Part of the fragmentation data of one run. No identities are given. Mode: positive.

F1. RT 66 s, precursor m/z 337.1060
116.046 14
125.088 12
151.096 9
171.074 11
209.078 10
272.986 8
277.032 9
335.079 9
335.174 12
337.105 100

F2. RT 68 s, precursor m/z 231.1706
110.974 10
167.058 13
174.996 11
186.034 10
194.085 10
195.143 12
210.996 11
211.107 11
212.095 11
231.172 100

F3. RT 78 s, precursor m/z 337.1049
123.045 9
126.060 8
135.071 7
196.985 7
212.096 8
257.152 7
279.024 7
301.080 11
313.922 9
337.104 100

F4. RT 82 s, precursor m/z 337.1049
164.066 11
177.020 11
221.016 11
244.011 10
266.034 14
276.128 10
297.041 11
308.999 11
314.708 11
337.107 100

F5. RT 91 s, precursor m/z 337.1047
135.055 9
142.017 9
180.107 7
240.936 6
260.181 7
265.051 8
277.179 7
279.122 8
335.157 7
337.103 100

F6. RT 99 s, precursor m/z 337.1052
95.013 6
149.947 5
236.058 5
247.060 6
250.866 6
282.002 6
291.111 6
296.896 5
318.132 7
337.104 100

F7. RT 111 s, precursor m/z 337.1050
166.982 10
216.060 9
258.956 7
303.199 8
310.001 13
321.076 10
335.129 10
335.149 12
335.211 7
337.107 100

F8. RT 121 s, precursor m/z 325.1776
83.047 5
101.061 5
136.075 5
146.094 6
149.091 6
159.056 5
189.111 6
207.113 12
226.118 4
325.178 100

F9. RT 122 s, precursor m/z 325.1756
83.060 7
116.074 10
207.088 7
207.116 21
225.128 6
250.956 6
265.084 6
285.278 9
293.962 7
325.178 100

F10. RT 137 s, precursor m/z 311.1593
175.091 5
182.059 5
193.094 5
208.115 5
209.133 7
280.998 5
293.139 8
309.119 5
309.182 23
311.163 100

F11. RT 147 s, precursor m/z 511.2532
142.157 11
153.073 9
163.097 13
195.079 9
201.120 9
267.120 100
268.122 10
278.763 10
328.040 9
408.220 10

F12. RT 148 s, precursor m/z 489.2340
177.051 11
200.104 10
223.082 19
255.101 51
255.137 10
256.102 11
265.105 11
281.104 13
487.171 11
489.235 100

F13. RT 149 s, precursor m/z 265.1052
77.036 10
112.988 12
116.059 10
135.092 10
143.090 12
192.016 13
214.079 10
250.047 20
262.045 14
265.103 100

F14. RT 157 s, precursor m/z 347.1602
89.059 50
145.032 41
155.083 50
192.003 41
204.064 100
227.988 44
255.180 63
264.091 56
281.082 43
315.200 41

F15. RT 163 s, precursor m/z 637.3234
211.122 10
269.130 12
270.132 8
271.143 13
285.159 13
343.166 62
344.173 87
345.174 18
469.255 8
637.321 100

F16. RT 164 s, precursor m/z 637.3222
164.072 8
211.121 13
269.132 26
271.145 11
284.150 13
285.160 23
343.166 84
344.174 89
345.179 27
637.322 100

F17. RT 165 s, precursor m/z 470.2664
124.073 8
126.093 7
166.086 9
211.124 8
271.145 8
272.152 13
285.158 15
344.175 12
345.186 51
470.266 100

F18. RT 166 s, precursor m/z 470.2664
83.085 17
166.086 16
197.107 12
212.128 7
213.141 9
271.147 8
285.157 11
345.182 69
346.185 11
470.267 100

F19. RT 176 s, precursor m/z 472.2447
105.070 22
185.103 15
227.120 16
285.134 15
287.141 33
288.139 25
294.083 15
329.145 19
347.157 23
472.248 100

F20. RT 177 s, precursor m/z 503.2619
137.091 16
185.112 11
206.154 11
264.040 11
368.105 9
387.215 14
440.238 9
477.166 10
485.257 10
503.267 100

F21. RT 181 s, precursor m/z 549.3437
136.075 14
211.124 13
225.141 21
271.147 13
299.178 74
300.184 56
301.189 40
424.264 15
425.272 25
549.342 100

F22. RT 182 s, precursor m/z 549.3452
225.139 8
239.154 3
271.142 4
299.176 38
300.183 40
301.187 11
424.258 8
425.268 15
426.270 4
549.345 100

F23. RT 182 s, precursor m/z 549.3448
225.139 6
226.144 2
227.154 2
299.176 23
300.184 23
301.186 4
424.259 5
425.269 11
426.272 3
549.344 100

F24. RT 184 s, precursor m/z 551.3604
226.146 11
227.153 13
241.172 16
299.181 26
300.185 28
301.191 90
302.194 19
426.278 24
549.349 28
551.362 100

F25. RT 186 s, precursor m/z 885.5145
224.131 15
343.165 78
344.169 15
376.205 12
509.253 13
510.271 18
635.347 41
760.430 74
761.432 29
885.514 100

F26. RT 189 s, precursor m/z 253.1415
85.103 5
123.041 5
126.089 5
150.004 5
151.975 4
179.021 9
214.211 7
235.131 4
246.060 6
253.141 100

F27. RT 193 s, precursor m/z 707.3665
225.138 15
290.103 34
291.106 14
297.150 11
351.165 15
397.176 15
439.185 11
440.197 10
457.203 22
707.362 100

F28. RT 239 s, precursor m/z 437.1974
105.069 7
123.044 8
210.143 9
243.021 8
265.147 9
290.172 8
309.252 8
398.321 6
401.338 5
437.194 100

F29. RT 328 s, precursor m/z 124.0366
83.059 6
84.960 5
124.037 100

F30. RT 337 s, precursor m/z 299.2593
83.084 29
95.085 43
97.102 34
141.128 45
169.163 23
245.226 30
253.252 69
263.237 47
281.248 80
299.261 100
